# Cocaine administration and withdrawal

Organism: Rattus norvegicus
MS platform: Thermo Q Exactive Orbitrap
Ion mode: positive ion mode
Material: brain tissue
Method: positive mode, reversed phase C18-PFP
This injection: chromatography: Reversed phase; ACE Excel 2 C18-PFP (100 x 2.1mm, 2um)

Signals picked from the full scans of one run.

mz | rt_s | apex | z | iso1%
767.9 | 39 | 4.2e4 | - | -
538.8 | 39 | 4.1e4 | - | -
567.9 | 39 | 4.0e4 | - | -
929.9 | 39 | 4.0e4 | - | -
667.9 | 39 | 3.9e4 | - | -
658.9 | 39 | 3.8e4 | - | -
757.4 | 39 | 3.8e4 | - | -
743.5 | 39 | 3.7e4 | - | -
340.0 | 39 | 3.7e4 | - | -
396.9 | 39 | 3.7e4 | - | -
903.8 | 39 | 3.4e4 | 1 | 80
749.9 | 39 | 3.4e4 | - | -
813.0 | 39 | 3.3e4 | - | -
460.9 | 39 | 3.2e4 | - | -
813.8 | 39 | 3.1e4 | - | -
521.8 | 39 | 3.1e4 | - | -
238.2 | 39 | 8.8e4 | - | -
201.2 | 39 | 8.3e4 | - | -
337.3 | 39 | 6.8e4 | - | -
449.7 | 39 | 6.1e4 | - | -
823.1 | 39 | 6.0e4 | 1 | 62
914.9 | 39 | 6.0e4 | 1 | 61
606.7 | 39 | 6.0e4 | - | -
997.0 | 39 | 5.8e4 | 1 | 82
990.0 | 39 | 5.8e4 | 1 | 83
965.6 | 39 | 5.7e4 | 1 | 84
974.8 | 39 | 5.6e4 | - | -
890.7 | 39 | 5.4e4 | 1 | 86
822.0 | 39 | 5.4e4 | - | -
828.2 | 39 | 4.8e4 | 1 | 78
940.6 | 39 | 4.7e4 | - | -
704.3 | 39 | 4.6e4 | - | -
881.1 | 39 | 4.6e4 | - | -
799.9 | 39 | 4.2e4 | - | -
665.4 | 39 | 3.6e4 | - | -
838.0 | 39 | 3.3e4 | - | -
441.2 | 39 | 1.2e5 | - | -
987.5 | 39 | 6.0e4 | 1 | 88
523.8 | 39 | 5.9e4 | - | -
969.5 | 39 | 5.7e4 | 1 | 88
786.1 | 39 | 5.6e4 | - | -
902.0 | 39 | 5.6e4 | - | -
139.2 | 39 | 5.3e4 | - | -
851.2 | 39 | 4.6e4 | - | -
922.8 | 39 | 4.1e4 | - | -
754.7 | 39 | 4.1e4 | - | -
815.0 | 39 | 3.9e4 | - | -
570.3 | 39 | 3.7e4 | - | -
677.8 | 39 | 3.6e4 | - | -
790.6 | 39 | 3.5e4 | - | -
893.8 | 39 | 3.2e4 | - | -
215.0 | 40 | 1.2e5 | - | -
340.6 | 40 | 1.1e5 | - | -
361.8 | 40 | 6.4e4 | - | -
841.4 | 40 | 6.4e4 | - | -
952.9 | 40 | 5.7e4 | 1 | 74
431.0 | 40 | 5.4e4 | - | -
878.8 | 40 | 5.3e4 | - | -
613.9 | 40 | 4.7e4 | - | -
919.6 | 40 | 3.9e4 | - | -
369.2 | 40 | 3.6e4 | - | -
313.0 | 40 | 5.9e4 | - | -
370.9 | 40 | 4.9e4 | - | -
844.1 | 40 | 4.8e4 | - | -
762.3 | 40 | 3.1e4 | - | -
270.0 | 41 | 9.3e4 | - | -
362.7 | 41 | 8.6e4 | - | -
273.0 | 41 | 8.3e4 | 1 | 17
305.9 | 41 | 5.8e4 | - | -
84.2 | 41 | 3.5e4 | - | -
313.8 | 41 | 3.3e4 | - | -
306.9 | 41 | 1.1e5 | - | -
299.8 | 41 | 1.0e5 | - | -
265.1 | 41 | 1.0e5 | - | -
294.9 | 41 | 8.1e4 | - | -
207.9 | 41 | 6.8e4 | - | -
319.2 | 41 | 5.3e4 | - | -
326.2 | 41 | 4.1e4 | - | -
332.1 | 42 | 1.4e5 | - | -
465.7 | 42 | 1.2e5 | 1 | 15
481.8 | 42 | 1.0e5 | - | -
378.1 | 42 | 9.8e4 | 1 | 13
188.1 | 42 | 8.2e4 | - | -
356.0 | 42 | 7.8e4 | - | -
252.2 | 42 | 7.4e4 | 1 | 28
174.2 | 42 | 5.3e4 | - | -
152.2 | 42 | 5.3e4 | - | -
342.2 | 42 | 4.2e4 | - | -
230.2 | 42 | 3.8e4 | - | -
449.0 | 42 | 3.6e4 | - | -
314.1 | 42 | 3.4e4 | - | -
194.9 | 42 | 1.4e5 | - | -
181.0 | 42 | 1.1e5 | - | -
472.8 | 42 | 8.4e4 | - | -
367.9 | 42 | 7.4e4 | - | -
179.1 | 42 | 6.8e4 | - | -
319.9 | 42 | 6.7e4 | - | -
171.2 | 42 | 6.0e4 | - | -
374.9 | 42 | 5.9e4 | 1 | 31
368.8 | 42 | 4.3e4 | - | -
359.1 | 42 | 4.1e4 | - | -
336.0 | 42 | 3.8e4 | - | -
352.3 | 42 | 3.7e4 | - | -
338.1 | 42 | 3.3e4 | - | -
399.7 | 42 | 3.2e4 | 1 | 20
247.2 | 43 | 9.6e4 | - | -
261.0 | 43 | 9.2e4 | - | -
352.9 | 43 | 8.5e4 | 1 | 17
214.1 | 43 | 7.7e4 | - | -
159.1 | 43 | 7.7e4 | 1 | 12
197.1 | 43 | 7.6e4 | - | -
268.1 | 43 | 6.0e4 | - | -
432.6 | 43 | 5.0e4 | - | -
458.5 | 43 | 4.1e4 | - | -
304.2 | 43 | 1.3e5 | 1 | 18
131.1 | 43 | 6.4e4 | - | -
490.0 | 43 | 5.2e4 | 1 | 29
538.6 | 43 | 5.1e4 | - | -
119.2 | 43 | 3.6e4 | - | -
529.9 | 43 | 1.1e5 | 1 | 17
529.0 | 43 | 6.6e4 | - | -
190.0 | 43 | 5.9e4 | - | -
282.2 | 43 | 5.6e4 | - | -
262.1 | 43 | 4.5e4 | - | -
511.8 | 43 | 4.4e4 | - | -
546.8 | 43 | 3.9e4 | - | -
796.7 | 43 | 3.7e4 | - | -
501.0 | 43 | 3.4e4 | - | -
182.1 | 43 | 3.1e4 | - | -
402.9 | 44 | 1.0e5 | 1 | 16
643.7 | 44 | 9.0e4 | 1 | 28
666.1 | 44 | 6.6e4 | - | -
648.6 | 44 | 5.5e4 | - | -
266.1 | 44 | 5.1e4 | - | -
196.0 | 44 | 1.3e5 | - | -
446.0 | 44 | 1.2e5 | 1 | 26
328.1 | 44 | 1.1e5 | - | -
666.8 | 44 | 9.7e4 | 1 | 38
787.6 | 44 | 6.5e4 | 1 | 35
374.2 | 44 | 6.3e4 | - | -
715.8 | 44 | 5.9e4 | 1 | 31
785.9 | 44 | 4.7e4 | - | -
194.3 | 44 | 3.5e4 | - | -
697.9 | 44 | 3.5e4 | - | -
283.9 | 44 | 3.1e4 | - | -
958.1 | 44 | 3.1e4 | 1 | 36
786.1 | 45 | 8.1e4 | - | -
373.2 | 45 | 4.1e4 | - | -
157.2 | 45 | 3.6e4 | - | -
219.0 | 45 | 1.1e5 | - | -
503.9 | 45 | 8.5e4 | - | -
799.4 | 45 | 7.0e4 | 1 | 75
472.0 | 45 | 6.1e4 | 1 | 37
581.0 | 45 | 4.1e4 | 1 | 44
572.6 | 45 | 3.6e4 | - | -
417.1 | 45 | 5.6e4 | 1 | 33
531.7 | 45 | 3.6e4 | 1 | 11
846.8 | 46 | 8.1e4 | 1 | 39
620.1 | 46 | 7.4e4 | 1 | 40
477.2 | 46 | 5.0e4 | - | -
126.0 | 46 | 1.2e5 | - | -
295.9 | 46 | 3.6e4 | - | -
190.2 | 47 | 1.3e5 | - | -
161.2 | 47 | 1.1e5 | - | -
863.6 | 47 | 7.8e4 | 1 | 46
218.1 | 47 | 4.0e4 | - | -
846.2 | 47 | 3.8e4 | - | -
238.1 | 47 | 1.1e5 | - | -
154.1 | 47 | 4.6e4 | - | -
220.1 | 47 | 3.6e4 | - | -
266.1 | 47 | 1.1e5 | - | -
235.2 | 47 | 9.3e4 | 1 | 23
311.2 | 47 | 5.1e4 | 1 | 25
596.9 | 47 | 4.2e4 | 1 | 39
277.2 | 47 | 3.7e4 | - | -
613.8 | 47 | 3.6e4 | - | -
318.6 | 47 | 3.1e4 | - | -
369.9 | 48 | 5.2e4 | - | -
383.9 | 48 | 3.2e4 | - | -
184.4 | 48 | 1.1e5 | - | -
315.0 | 48 | 6.4e4 | 1 | 17
352.9 | 48 | 5.5e4 | 1 | 36
606.6 | 48 | 4.5e4 | 1 | 34
491.8 | 48 | 3.6e4 | - | -
401.0 | 48 | 3.2e4 | - | -
224.1 | 48 | 3.1e4 | - | -
562.1 | 49 | 5.5e4 | 1 | 32
774.6 | 49 | 4.3e4 | - | -
757.8 | 49 | 4.9e4 | - | -
309.1 | 49 | 3.6e4 | - | -
788.2 | 49 | 3.2e4 | - | -
428.5 | 49 | 1.1e5 | - | -
487.8 | 49 | 6.9e4 | 1 | 28
564.8 | 49 | 5.6e4 | 1 | 32
248.1 | 49 | 4.1e4 | - | -
811.8 | 49 | 3.2e4 | 1 | 62
678.8 | 50 | 1.3e5 | 1 | 21
486.1 | 50 | 7.7e4 | - | -
324.9 | 50 | 6.5e4 | - | -
276.3 | 50 | 5.7e4 | - | -
